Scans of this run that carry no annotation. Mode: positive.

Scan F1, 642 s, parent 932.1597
99.0823 | 1
157.1199 | 1
158.9653 | 1
186.1261 | 1
216.9253 | 1
226.9537 | 2
265.9682 | 1
362.9290 | 1
389.2528 | 1
420.8914 | 1
447.3007 | 1
505.3484 | 1
563.3797 | 1
621.4253 | 2
679.4644 | 1
680.4772 | 1
737.5109 | 1
795.5497 | 1
853.5916 | 1
929.6849 | 1
930.6456 | 1
932.1598 | 100

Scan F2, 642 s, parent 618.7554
117.0925 | 35
157.1067 | 11
175.1365 | 22
226.9545 | 14
313.2041 | 19
331.2159 | 16
351.2289 | 26
371.2464 | 22
380.2503 | 35
380.7530 | 17
389.2576 | 50
393.9810 | 11
409.2746 | 54
409.7717 | 30
429.2918 | 16
438.2937 | 62
438.7970 | 23
447.3011 | 43
448.2988 | 10
455.9904 | 12
467.3165 | 39
467.8166 | 22
475.9974 | 13
477.9922 | 23
496.3355 | 33
496.8432 | 12
503.3265 | 10
505.3393 | 26
525.3599 | 21
540.0132 | 64
554.3813 | 14
558.0208 | 26
563.3860 | 14
583.4006 | 11
603.4193 | 17
618.7537 | 100

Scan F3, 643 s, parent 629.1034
389.2570 | 1
409.2717 | 1
447.2986 | 1
505.3417 | 1
563.3835 | 1
621.4247 | 1
629.1032 | 100

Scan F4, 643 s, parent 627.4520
117.0934 | 32
226.9569 | 26
313.2029 | 39
331.2153 | 30
351.2277 | 34
380.2520 | 38
380.7546 | 23
389.2556 | 75
409.2722 | 51
409.7724 | 30
438.2966 | 72
438.7939 | 24
447.2988 | 95
448.3025 | 28
467.3139 | 59
467.8178 | 29
496.3362 | 47
496.8390 | 26
505.3429 | 100
525.3597 | 35
554.3773 | 25
563.3820 | 85
564.3872 | 30
621.4247 | 79
622.4305 | 31

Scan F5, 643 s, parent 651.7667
628.7689 | 97
629.1034 | 100
629.4379 | 64
629.7720 | 30
630.1053 | 10

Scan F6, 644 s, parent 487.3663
90.9784 | 8
129.9893 | 4
158.9665 | 13
216.9248 | 8
217.0870 | 4
226.9544 | 9
485.3471 | 4
487.3660 | 100

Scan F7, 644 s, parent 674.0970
129.9902 | 12
197.9770 | 4
226.9552 | 16
265.9654 | 14
628.7685 | 94
629.1056 | 100
629.4377 | 79
629.7748 | 30
630.1082 | 4
648.1169 | 4
648.4457 | 7
670.4579 | 4
672.1207 | 41
672.4569 | 54

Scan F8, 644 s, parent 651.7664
628.7685 | 96
629.1030 | 100
629.4381 | 65
629.7717 | 30
630.1072 | 9

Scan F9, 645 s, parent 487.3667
80.9502 | 2
90.9767 | 5
129.9868 | 5
158.9668 | 13
216.9245 | 9
217.0850 | 6
226.9550 | 8
485.3534 | 6
487.3661 | 100

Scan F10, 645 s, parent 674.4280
129.9895 | 6
158.9662 | 8
197.9795 | 4
226.9549 | 17
265.9669 | 19
628.7700 | 100
629.1022 | 91
629.4390 | 61
629.7736 | 26
630.1074 | 9
648.4542 | 6
648.7802 | 4
672.1242 | 57
672.4570 | 51
672.7895 | 33

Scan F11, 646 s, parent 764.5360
216.9272 | 1
226.9529 | 2
351.2315 | 1
351.7287 | 1
380.2513 | 1
389.2548 | 1
409.2729 | 1
409.7711 | 1
438.2954 | 2
438.7938 | 1
447.2956 | 1
467.3161 | 2
467.8187 | 1
496.3368 | 2
496.8443 | 1
505.3380 | 1
525.3525 | 1
525.8666 | 1
554.3799 | 1
563.3799 | 1
583.4008 | 1
621.4233 | 1
629.1023 | 1
728.5063 | 1
737.5081 | 1
738.5125 | 1
744.8496 | 1
745.1854 | 1
745.5229 | 1
762.0276 | 1
764.5367 | 100

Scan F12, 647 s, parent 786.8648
226.9547 | 12
764.2034 | 89
764.5375 | 100
764.8709 | 72
765.2070 | 41
765.5392 | 18
765.8721 | 6
783.5493 | 4

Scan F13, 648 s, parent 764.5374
158.9643 | 1
216.9258 | 1
226.9541 | 2
313.2035 | 1
351.2299 | 1
380.2517 | 1
389.2572 | 1
409.2711 | 2
409.7779 | 1
438.2928 | 2
438.7929 | 1
447.2983 | 1
467.3159 | 1
467.8161 | 1
496.3388 | 2
496.8360 | 1
505.3384 | 1
525.3585 | 1
525.8549 | 1
554.3794 | 1
563.3790 | 1
583.3983 | 1
621.4313 | 1
679.4678 | 1
737.5089 | 1
744.8492 | 1
745.1812 | 1
764.5366 | 100

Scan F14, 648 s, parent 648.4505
337.1102 | 5
628.7682 | 100
629.1023 | 95
629.4380 | 53
629.7730 | 19
630.1054 | 6
648.4503 | 47

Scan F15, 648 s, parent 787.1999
226.9539 | 10
764.2023 | 86
764.5361 | 100
764.8715 | 63
765.2039 | 33
765.5445 | 15
765.8741 | 6
783.5483 | 5

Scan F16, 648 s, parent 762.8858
186.1243 | 20
216.9260 | 32
226.9529 | 100
371.2515 | 20
380.2501 | 35
389.2569 | 22
409.2734 | 54
409.7748 | 33
438.2956 | 48
438.7950 | 30
447.2984 | 40
467.3163 | 56
467.8223 | 33
496.3382 | 49
496.8333 | 32
505.3390 | 27
525.3563 | 54
525.8597 | 30
554.3746 | 40
563.3822 | 31
612.4180 | 20
621.4237 | 19
629.1013 | 22
679.4709 | 26
737.5090 | 31
745.1906 | 21

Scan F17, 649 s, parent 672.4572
129.9892 | 18
158.9664 | 20
197.9783 | 9
200.9541 | 6
226.9552 | 34
265.9660 | 29
331.2181 | 4
628.7694 | 84
629.1030 | 100
629.4382 | 54
629.7698 | 26
630.1115 | 11
647.4424 | 6
647.7753 | 5
648.1177 | 65
648.4509 | 68
648.7860 | 52
649.1246 | 8
649.4570 | 6
669.4520 | 6
669.9595 | 12
670.2142 | 25
670.4614 | 15
670.7113 | 9
672.4567 | 94

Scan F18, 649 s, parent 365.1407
90.9781 | 100
129.9878 | 6
158.9658 | 67
161.0235 | 5
226.9543 | 23
365.1418 | 40

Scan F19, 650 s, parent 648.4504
226.9555 | 2
337.1086 | 4
628.7699 | 59
629.1033 | 47
629.4366 | 26
629.7762 | 11
630.1040 | 3
648.4515 | 100

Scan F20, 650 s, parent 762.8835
99.0831 | 24
158.9666 | 20
216.9256 | 39
226.9549 | 100
265.9630 | 20
352.9018 | 22
380.2506 | 37
389.2581 | 41
409.2739 | 49
420.8911 | 21
438.2941 | 50
438.7973 | 29
447.2991 | 36
467.3168 | 69
467.8136 | 26
496.3364 | 65
496.8391 | 23
525.3550 | 57
554.3804 | 35
554.8821 | 24
583.4014 | 20
612.4220 | 32
621.4291 | 28
679.4674 | 30
737.5062 | 35
761.0237 | 20

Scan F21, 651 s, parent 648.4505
158.9663 | 1
186.1279 | 1
226.9539 | 1
337.1095 | 2
380.2522 | 1
389.2547 | 1
438.2950 | 1
447.3010 | 1
467.3174 | 1
496.3343 | 1
505.3432 | 1
628.7689 | 19
629.1033 | 16
629.4393 | 9
629.7758 | 3
630.1088 | 1
648.4514 | 100

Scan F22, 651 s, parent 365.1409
90.9784 | 100
158.9669 | 72
226.9545 | 27
243.1059 | 4
365.1411 | 49

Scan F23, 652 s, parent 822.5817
158.9655 | 1
186.1269 | 1
218.9238 | 1
226.9557 | 3
362.9323 | 1
389.2599 | 1
409.2708 | 2
438.2928 | 1
438.7929 | 1
447.3015 | 1
467.3159 | 1
467.8165 | 1
496.3424 | 1
496.8362 | 1
525.3548 | 1
525.8647 | 1
554.3860 | 1
554.8807 | 1
555.3805 | 1
583.4008 | 1
583.8951 | 1
612.4185 | 1
612.9304 | 1
737.5015 | 1
764.2050 | 6
764.5359 | 10
764.8726 | 6
765.2111 | 3
765.5427 | 2
820.0585 | 1
820.3165 | 1
820.5673 | 1
822.5805 | 100

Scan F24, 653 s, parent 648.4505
337.1081 | 1
389.2570 | 1
409.2717 | 1
438.2931 | 1
447.2977 | 1
467.3158 | 1
496.3390 | 1
505.3389 | 1
621.4222 | 1
628.7675 | 4
629.1035 | 2
629.4373 | 1
629.7708 | 1
648.4506 | 100

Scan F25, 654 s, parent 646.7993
117.0935 | 45
186.1253 | 32
331.2142 | 30
337.1086 | 48
351.2275 | 31
371.2472 | 34
380.2514 | 51
389.2530 | 82
409.2731 | 55
438.2937 | 75
438.7973 | 32
447.2966 | 82
467.3168 | 66
496.3377 | 53
505.3418 | 77
525.3505 | 36
563.3843 | 54
621.4221 | 77
622.4279 | 30
628.7673 | 100
629.1022 | 91

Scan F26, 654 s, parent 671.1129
226.9537 | 5
648.1153 | 87
648.4504 | 100
648.7839 | 64
649.1201 | 33
649.4523 | 10
649.7859 | 4

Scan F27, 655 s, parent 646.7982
117.0917 | 33
175.1342 | 29
313.2018 | 36
351.2292 | 43
371.2442 | 43
380.2511 | 50
389.2549 | 79
409.2743 | 69
409.7705 | 35
438.2958 | 86
438.7961 | 41
447.2991 | 100
467.3125 | 70
467.8139 | 60
496.3374 | 50
496.8394 | 36
505.3391 | 91
506.3399 | 36
525.8555 | 35
563.3826 | 74
621.4244 | 75
628.7690 | 47
629.1042 | 32

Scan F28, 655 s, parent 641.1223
117.0914 | 12
157.1078 | 6
175.1353 | 10
186.1262 | 8
226.9539 | 6
265.9633 | 7
313.2051 | 10
331.2147 | 7
351.2292 | 13
371.2451 | 8
380.2516 | 24
380.7505 | 9
389.2565 | 28
409.2703 | 23
409.7761 | 13
438.2940 | 31
438.7972 | 12
447.2976 | 32
448.3014 | 7
467.3153 | 24
467.8159 | 12
496.3328 | 16
496.8318 | 12
505.3434 | 11
506.3438 | 7
525.3564 | 9
525.8626 | 8
554.3810 | 8
563.3810 | 11
621.4288 | 8
622.4307 | 9
638.0991 | 99
638.4365 | 100
638.7663 | 67
639.1021 | 31
639.3999 | 9

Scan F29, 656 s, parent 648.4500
389.2536 | 1
409.2735 | 1
438.2921 | 1
447.2985 | 1
505.3410 | 1
563.3843 | 1
621.4258 | 1
648.4496 | 100

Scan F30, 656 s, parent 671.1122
648.1157 | 87
648.4500 | 100
648.7836 | 62
649.1190 | 30
649.4529 | 11

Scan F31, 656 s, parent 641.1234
117.0925 | 19
157.1075 | 9
157.1228 | 9
175.1363 | 11
186.1257 | 14
233.1790 | 10
313.2038 | 16
331.2128 | 10
351.2309 | 14
371.2482 | 11
380.2503 | 27
380.7543 | 19
389.2535 | 34
409.2720 | 37
409.7744 | 14
410.2752 | 9
429.2867 | 9
438.2940 | 39
438.7942 | 21
447.2983 | 40
467.3156 | 27
467.8164 | 14
487.3282 | 9
496.3358 | 33
496.8376 | 14
505.3404 | 19
525.3580 | 15
554.3784 | 9
563.3835 | 13
621.4259 | 12
622.4333 | 8
638.1006 | 90
638.4344 | 100
638.7675 | 58
639.1042 | 27
639.4404 | 12

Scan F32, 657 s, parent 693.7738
158.9667 | 8
216.9249 | 10
218.9216 | 4
226.9550 | 31
265.9678 | 5
648.1145 | 94
648.4493 | 100
648.7847 | 65
649.1180 | 29
649.4530 | 11
691.4703 | 23
691.8071 | 32
692.1400 | 16

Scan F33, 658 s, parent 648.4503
447.2980 | 1
505.3402 | 1
563.3820 | 1
621.4227 | 1
648.4501 | 100

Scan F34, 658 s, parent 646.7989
117.0922 | 43
313.2031 | 49
331.2143 | 39
371.2449 | 32
380.2505 | 58
389.2574 | 100
409.2727 | 77
409.7744 | 40
438.2935 | 90
438.7945 | 43
447.2983 | 93
467.3150 | 82
467.8166 | 40
496.3361 | 76
496.8387 | 41
505.3382 | 83
506.3454 | 30
525.3566 | 55
554.3809 | 34
563.3834 | 78
621.4240 | 99
622.4300 | 34

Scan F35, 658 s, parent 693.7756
158.9682 | 6
216.9255 | 12
226.9539 | 21
648.1152 | 100
648.4513 | 96
648.7852 | 61
649.1213 | 25
649.4545 | 11
691.4728 | 25
691.8046 | 29
692.1385 | 19

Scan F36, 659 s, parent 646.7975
117.0926 | 38
175.1353 | 28
186.1264 | 26
313.2015 | 28
331.2140 | 32
371.2455 | 31
380.2504 | 36
389.2560 | 81
409.2727 | 62
409.7747 | 33
438.2923 | 70
438.7949 | 38
447.2986 | 100
467.3137 | 59
467.8168 | 36
496.3371 | 53
496.8355 | 33
505.3394 | 74
525.3582 | 34
554.3804 | 30
563.3834 | 74
621.4256 | 87

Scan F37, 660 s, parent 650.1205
648.1154 | 93
648.4500 | 100

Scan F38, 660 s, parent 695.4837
158.9651 | 4
216.9269 | 4
226.9556 | 11
648.1163 | 86
648.4514 | 100
648.7850 | 65
649.1188 | 20
649.4537 | 9
691.8112 | 8
692.1373 | 9
692.4778 | 6
695.4854 | 17

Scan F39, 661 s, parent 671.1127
648.1158 | 87
648.4507 | 100
648.7849 | 65
649.1196 | 31
649.4526 | 10

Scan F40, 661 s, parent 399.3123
85.9983 | 4
90.9758 | 6
129.9883 | 22
197.9770 | 5
265.9658 | 6
399.3141 | 100

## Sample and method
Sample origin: Homo sapiens
Mass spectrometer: impact
Study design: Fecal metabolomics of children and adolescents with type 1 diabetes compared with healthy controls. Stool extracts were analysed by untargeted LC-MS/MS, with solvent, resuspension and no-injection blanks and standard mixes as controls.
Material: feces
Method: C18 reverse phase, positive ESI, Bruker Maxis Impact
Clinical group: healthy
Extract: methanol-water (1:1)
Data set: SEED Grants - - Fecal
